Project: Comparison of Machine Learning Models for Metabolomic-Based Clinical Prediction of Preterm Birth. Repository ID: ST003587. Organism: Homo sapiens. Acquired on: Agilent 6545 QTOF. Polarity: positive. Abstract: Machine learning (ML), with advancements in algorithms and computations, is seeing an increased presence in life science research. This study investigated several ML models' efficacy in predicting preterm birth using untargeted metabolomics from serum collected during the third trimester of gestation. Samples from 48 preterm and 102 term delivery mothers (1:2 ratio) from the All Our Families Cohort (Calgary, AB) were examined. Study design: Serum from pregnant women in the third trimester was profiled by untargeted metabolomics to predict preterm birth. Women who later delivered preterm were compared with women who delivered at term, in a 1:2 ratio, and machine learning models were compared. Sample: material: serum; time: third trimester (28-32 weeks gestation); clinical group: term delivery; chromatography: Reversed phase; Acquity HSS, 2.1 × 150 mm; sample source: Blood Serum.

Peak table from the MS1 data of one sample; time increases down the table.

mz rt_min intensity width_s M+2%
727.436 4.27 9.4e2 11 -
950.518 4.27 8.7e2 10 -
258.169 4.27 6.1e2 5 -
743.430 4.27 5.4e2 9 -
203.138 4.27 2.5e3 3 -
347.899 4.27 2.1e3 4 -
303.156 4.27 1.4e3 3 21
207.063 4.27 1.1e3 4 -
643.291 4.27 1.0e3 3 -
177.052 4.27 9.6e2 4 -
326.140 4.27 6.9e2 3 -
175.072 4.27 6.5e2 6 -
571.309 4.27 5.5e2 15 -
233.126 4.27 4.9e2 3 -
348.149 4.28 1.3e3 3 -
434.519 4.28 1.0e3 4 -
179.154 4.28 1.0e3 3 -
162.127 4.28 7.4e2 4 -
421.869 4.28 7.3e2 4 -
520.228 4.28 5.5e2 3 -
123.092 4.28 5.2e2 60 -
768.848 4.28 1.8e3 3 -
372.219 4.28 1.1e3 6 -
394.414 4.28 5.1e2 3 -
186.149 4.29 3.1e3 3 -
208.094 4.29 1.8e3 3 -
314.216 4.29 1.5e3 3 -
706.395 4.29 8.8e2 12 -
555.312 4.29 8.1e2 21 -
752.433 4.29 7.4e2 13 -
391.193 4.29 5.9e2 13 -
779.838 4.29 5.2e2 3 -
297.189 4.29 1.0e3 3 -
512.901 4.29 5.6e2 3 -
267.177 4.29 5.1e2 5 -
273.130 4.30 1.9e3 3 -
191.068 4.30 1.6e3 4 -
227.088 4.30 1.3e3 4 -
169.085 4.30 7.7e2 7 -
513.267 4.30 7.6e2 10 -
498.275 4.30 6.5e2 24 -
175.034 4.31 2.8e3 7 -
552.314 4.31 1.9e3 5 -
450.742 4.31 5.6e2 15 -
194.115 4.32 1.5e3 3 -
267.119 4.32 1.2e3 4 -
574.357 4.32 8.2e2 5 -
712.387 4.32 6.6e2 12 -
441.738 4.32 6.0e2 14 -
457.248 4.32 5.5e2 4 -
737.419 4.32 3.3e3 21 11
432.278 4.32 1.7e3 3 -
415.251 4.32 5.5e2 3 -
138.091 4.32 5.3e2 3 -
156.101 4.33 2.0e3 3 -
825.469 4.33 7.6e2 18 -
224.126 4.33 6.7e2 7 -
313.152 4.33 6.1e2 3 -
456.248 4.33 1.7e3 4 -
684.389 4.33 5.0e2 23 -
922.524 4.34 3.3e3 6 -
125.071 4.34 1.6e3 3 -
196.050 4.34 1.6e3 3 -
386.203 4.34 1.2e3 4 -
889.513 4.34 5.9e2 11 -
447.734 4.34 5.1e2 11 -
755.311 4.34 2.1e3 3 -
251.124 4.34 1.5e3 5 -
165.102 4.34 1.4e3 4 -
176.065 4.34 1.2e3 3 -
782.447 4.34 1.1e3 18 -
496.883 4.34 1.0e3 3 -
763.294 4.34 9.5e2 4 -
766.418 4.34 8.6e2 9 -
214.105 4.34 6.7e2 3 -
377.407 4.34 6.0e2 4 -
380.648 4.34 5.6e2 3 -
752.303 4.35 2.9e3 3 -
418.229 4.35 7.3e2 13 -
514.519 4.35 5.6e2 4 -
507.195 4.35 9.5e2 3 -
669.364 4.35 5.5e2 12 -
196.094 4.36 3.4e3 4 -
781.444 4.36 3.0e3 14 -
876.485 4.36 1.9e3 14 -
496.549 4.36 1.3e3 3 -
779.431 4.36 1.0e3 17 -
863.500 4.36 6.6e2 14 -
774.284 4.36 5.6e2 4 -
400.219 4.37 1.6e3 17 -
247.141 4.37 1.3e3 3 -
766.301 4.37 7.5e2 4 -
823.455 4.37 5.8e2 18 -
242.112 4.37 5.4e2 3 -
139.075 4.37 2.9e3 6 -
583.309 4.37 9.6e2 6 -
770.429 4.37 5.6e2 16 -
333.150 4.37 5.4e2 4 -
624.335 4.37 5.0e2 14 -
114.091 4.38 9.0e2 4 -
430.747 4.38 7.5e2 11 -
243.119 4.38 5.5e2 9 -
303.140 4.38 3.0e3 6 -
419.756 4.38 1.8e3 12 -
816.460 4.38 1.4e3 12 -
721.388 4.38 9.8e2 6 -
862.496 4.39 2.7e3 12 -
166.122 4.39 1.5e3 3 -
248.125 4.39 1.4e3 3 -
161.057 4.39 8.6e2 4 -
456.261 4.39 8.5e2 3 -
528.289 4.39 5.7e2 17 -
446.727 4.39 4.9e2 11 -
451.213 4.39 1.6e3 3 -
666.381 4.39 8.5e2 22 -
682.377 4.39 5.6e2 28 -
427.753 4.40 1.0e3 11 -
817.463 4.40 6.4e2 14 -
584.264 4.40 5.5e2 6 -
620.340 4.40 9.6e2 17 -
497.773 4.40 7.5e2 12 -
438.739 4.40 6.6e2 11 -
476.291 4.40 5.2e2 7 -
239.088 4.41 2.0e3 10 -
235.070 4.41 1.5e3 3 -
441.246 4.41 5.0e2 4 -
377.176 4.42 1.0e3 4 -
330.226 4.42 5.8e2 6 -
739.329 4.42 1.4e3 3 -
300.179 4.42 6.3e2 5 -
223.093 4.43 3.0e3 5 -
303.166 4.43 1.0e3 14 -
225.073 4.43 1.0e3 6 -
361.182 4.43 9.9e2 3 -
183.101 4.43 8.2e2 3 -
486.782 4.43 8.0e2 9 -
252.066 4.43 7.9e2 3 -
428.255 4.43 6.1e2 10 -
609.790 4.43 5.8e2 3 -
253.104 4.43 1.3e3 7 -
192.099 4.43 1.1e3 3 -
475.792 4.43 1.0e3 12 -
169.120 4.43 1.0e3 3 -
69.070 4.43 7.9e2 3 -
231.089 4.43 7.9e2 3 -
109.101 4.43 7.8e2 4 -
380.252 4.43 6.0e2 4 -
760.335 4.43 5.3e2 3 -
663.382 4.44 1.2e3 8 -
506.779 4.44 6.2e2 14 -
649.368 4.44 5.5e2 13 -
471.222 4.44 6.6e2 3 -
416.217 4.44 5.1e2 7 -
746.419 4.45 1.6e3 9 -
258.130 4.45 1.3e3 9 -
749.380 4.45 1.1e3 3 -
875.505 4.46 2.0e3 18 -
892.512 4.46 2.0e3 16 -
475.290 4.46 1.8e3 12 -
506.276 4.46 1.2e3 12 -
347.160 4.46 7.5e2 4 -
343.217 4.46 5.5e2 8 -
476.302 4.47 1.4e3 3 -
486.280 4.47 1.2e3 12 -
927.528 4.47 8.0e2 16 -
936.537 4.47 5.3e2 20 -
204.099 4.47 5.0e2 4 -
404.750 4.47 4.9e2 21 -
285.130 4.47 1.6e3 3 -
193.083 4.47 1.5e3 5 -
257.098 4.48 1.7e3 6 -
505.271 4.48 9.0e2 12 -
494.274 4.48 8.4e2 11 -
974.567 4.48 5.2e2 14 -
512.287 4.48 5.0e2 23 -
331.171 4.48 7.0e2 4 -
433.279 4.48 6.4e2 5 -
502.261 4.48 5.7e2 8 -
101.059 4.48 5.4e2 7 -
848.487 4.49 2.1e3 23 -
255.119 4.49 1.1e3 7 -
503.269 4.49 5.0e2 14 -
407.223 4.49 2.4e3 4 -
341.216 4.49 1.5e3 3 -
483.286 4.49 1.1e3 9 -
126.091 4.49 9.0e2 4 -
286.200 4.49 6.5e2 3 -
426.764 4.49 6.0e2 9 -
240.179 4.49 5.4e2 3 -
267.120 4.50 1.1e3 5 -
179.067 4.50 8.6e2 4 -
190.085 4.50 5.0e2 3 -
241.104 4.50 3.3e3 4 -
174.128 4.50 2.3e3 7 -
344.193 4.50 1.3e3 5 -
175.076 4.50 1.1e3 3 -
987.559 4.50 1.0e3 23 -
849.489 4.50 9.5e2 25 -
774.449 4.50 6.6e2 16 -
242.091 4.50 6.1e2 5 -
494.776 4.50 5.3e2 10 -
760.436 4.50 4.9e2 15 -
511.287 4.51 1.4e3 20 -
185.128 4.51 1.0e3 4 -
258.242 4.51 9.8e2 3 -
254.136 4.51 6.1e2 3 -
542.314 4.51 7.3e2 13 -
483.788 4.51 6.4e2 10 -
398.750 4.51 5.5e2 10 -
558.802 4.51 5.2e2 13 -
513.267 4.51 5.1e2 7 -
583.824 4.52 6.3e2 10 -
260.154 4.52 6.0e2 10 -
156.081 4.53 2.4e3 4 -
531.325 4.53 1.0e3 13 -
552.806 4.53 1.5e3 11 -
694.379 4.53 7.3e2 10 -
857.487 4.54 8.6e2 9 -
960.556 4.54 7.5e2 22 -
890.501 4.54 6.9e2 26 -
793.446 4.54 5.3e2 29 -
192.099 4.54 2.5e3 3 -
608.340 4.54 2.3e3 20 -
530.824 4.54 1.5e3 11 -
561.811 4.54 1.5e3 10 -
495.240 4.54 8.1e2 4 -
166.086 4.54 5.6e2 4 -
172.096 4.54 5.2e2 3 -
985.570 4.55 2.8e3 15 -
731.408 4.55 7.9e2 16 -
460.284 4.55 5.2e2 18 -
553.811 4.55 5.1e2 15 -
541.815 4.55 1.0e3 13 -
560.805 4.55 9.4e2 12 -
858.487 4.55 6.8e2 13 -
170.118 4.56 8.3e2 4 -
210.110 4.56 3.1e3 3 -
248.125 4.56 2.4e3 4 -
986.572 4.56 1.4e3 18 -
269.098 4.56 1.3e3 3 -
549.807 4.56 7.6e2 10 -
695.332 4.56 7.3e2 5 -
598.351 4.56 4.9e2 12 -
294.691 4.57 1.8e3 4 -
229.106 4.57 1.3e3 5 -
538.820 4.57 9.4e2 12 -
568.320 4.57 5.6e2 11 -
313.664 4.58 1.5e3 4 -
224.127 4.58 1.2e3 3 -
213.073 4.58 6.2e2 3 -
527.315 4.58 5.1e2 6 -
617.345 4.58 1.5e3 12 -
504.279 4.58 5.9e2 17 -
608.841 4.59 1.2e3 12 -
295.192 4.59 7.3e2 4 -
605.341 4.59 7.2e2 13 -
421.203 4.59 5.9e2 3 -
239.125 4.59 2.5e3 5 -
211.093 4.59 2.3e3 7 -
358.209 4.59 1.9e3 4 -
586.859 4.59 9.8e2 10 -
959.555 4.60 1.2e3 23 -
196.095 4.60 9.9e2 3 -
283.164 4.60 9.1e2 3 -
236.097 4.60 6.5e2 8 -
217.143 4.60 1.1e3 4 -
273.130 4.60 1.1e3 7 -
212.071 4.60 1.0e3 3 -
652.883 4.60 6.8e2 13 -
520.331 4.60 6.7e2 3 -
559.813 4.60 5.9e2 17 -
513.267 4.60 5.8e2 4 -
237.160 4.60 5.1e2 4 -
347.166 4.61 1.9e3 7 -
199.131 4.61 1.4e3 3 -
476.267 4.61 7.3e2 14 -
251.174 4.61 5.2e2 3 -
616.340 4.61 1.0e3 15 -
481.276 4.61 9.8e2 4 -
597.850 4.61 7.3e2 12 -
605.841 4.61 5.3e2 13 -
129.091 4.61 5.1e2 10 -
402.235 4.62 2.9e3 3 -
586.358 4.62 1.6e3 12 -
777.448 4.62 7.9e2 20 -
454.284 4.62 5.3e2 12 -
193.083 4.63 1.1e3 4 -
128.107 4.63 6.4e2 6 -
615.850 4.63 5.5e2 13 -
239.088 4.63 2.2e3 4 -
209.078 4.63 2.1e3 4 -
117.549 4.63 7.8e2 3 -
227.088 4.63 6.8e2 4 -
331.209 4.63 6.0e2 2 -
969.554 4.63 5.2e2 12 -
225.073 4.64 2.1e3 4 -
211.143 4.64 1.8e3 4 -
641.892 4.64 1.1e3 11 -
694.892 4.64 6.8e2 12 -
805.449 4.64 6.5e2 19 -
150.089 4.64 5.8e2 5 -
673.882 4.64 4.9e2 13 -
663.874 4.64 1.5e3 12 -
451.250 4.64 1.4e3 4 -
531.801 4.64 7.3e2 11 -
842.476 4.65 6.5e2 15 -
221.078 4.65 6.3e2 4 -
968.555 4.65 6.0e2 12 -
527.315 4.65 6.0e2 14 -
469.277 4.65 1.2e3 6 -
642.392 4.65 9.4e2 11 -
672.375 4.65 6.8e2 14 -
475.323 4.65 6.0e2 3 -
220.093 4.65 5.6e2 3 -
234.123 4.66 1.5e3 3 -
708.917 4.66 6.2e2 11 -
614.339 4.66 5.2e2 15 -
661.375 4.66 5.2e2 16 -
664.377 4.67 1.3e3 14 -
400.219 4.67 7.5e2 4 -
243.113 4.67 5.9e2 3 -
183.063 4.68 2.3e3 3 -
212.098 4.68 8.3e2 2 -
615.346 4.68 7.7e2 14 -
670.881 4.68 6.7e2 16 -
679.390 4.68 6.2e2 13 -
205.044 4.68 5.8e2 3 -
642.889 4.68 5.3e2 7 -
385.242 4.68 1.1e3 3 -
233.114 4.68 6.6e2 3 -
716.409 4.68 5.7e2 18 -
465.281 4.68 5.6e2 18 -
660.874 4.68 5.5e2 14 -
207.099 4.69 1.1e3 5 -
697.425 4.69 9.2e2 15 -
750.927 4.69 5.5e2 16 -
539.269 4.69 5.0e2 2 -
286.237 4.70 2.3e3 3 -
719.408 4.70 2.1e3 18 -
369.198 4.70 9.4e2 12 -
532.302 4.70 5.8e2 12 -
679.885 4.70 5.5e2 15 -
625.374 4.70 2.8e3 13 -
217.143 4.70 2.3e3 3 -
471.195 4.70 2.1e3 4 -
350.224 4.70 1.9e3 12 -
699.441 4.70 1.8e3 10 -
672.879 4.70 1.4e3 13 -
622.355 4.70 1.0e3 21 -
283.007 4.70 8.3e2 3 -
291.080 4.70 7.1e2 3 -
727.909 4.70 6.9e2 11 -
473.193 4.70 6.8e2 4 -
716.910 4.70 5.2e2 9 -
728.413 4.71 1.8e3 11 -
163.549 4.71 1.8e3 3 -
261.156 4.71 1.3e3 3 -
471.736 4.71 1.3e3 3 -
283.151 4.71 1.2e3 6 -
285.005 4.71 7.1e2 3 -
143.036 4.71 6.9e2 4 -
211.057 4.71 6.6e2 4 -
112.533 4.71 6.1e2 4 -
169.085 4.71 5.3e2 9 -
267.120 4.71 3.3e3 4 -
671.875 4.71 8.2e2 15 -
189.053 4.71 6.8e2 3 -
250.143 4.71 5.2e2 2 -
397.158 4.72 1.7e3 7 -
719.910 4.72 1.3e3 11 -
727.410 4.72 1.0e3 15 -
587.336 4.72 9.5e2 11 -
103.054 4.72 7.9e2 5 -
137.054 4.72 5.6e2 4 -
399.156 4.72 5.2e2 8 -
335.135 4.72 2.5e3 3 -
728.915 4.72 1.3e3 11 -
784.449 4.72 1.3e3 12 -
414.235 4.72 1.2e3 21 -
734.422 4.72 6.7e2 21 -
888.515 4.72 5.4e2 31 -
776.452 4.72 5.1e2 28 -
238.180 4.73 2.0e3 3 -
763.950 4.73 5.6e2 14 -
678.396 4.74 1.6e3 16 -
726.415 4.74 6.9e2 19 -
753.456 4.74 6.1e2 13 -
301.161 4.74 5.1e2 9 -
775.445 4.74 1.5e3 13 -
174.149 4.74 6.8e2 3 -
196.131 4.75 2.5e3 3 -
839.481 4.75 1.6e3 12 -
783.947 4.75 1.5e3 10 -
219.098 4.75 9.1e2 3 -
782.944 4.75 8.1e2 15 -
216.099 4.75 7.8e2 3 -
805.961 4.75 5.9e2 13 -
598.267 4.75 5.9e2 4 -
417.251 4.75 5.7e2 12 -
279.096 4.75 1.6e3 3 -
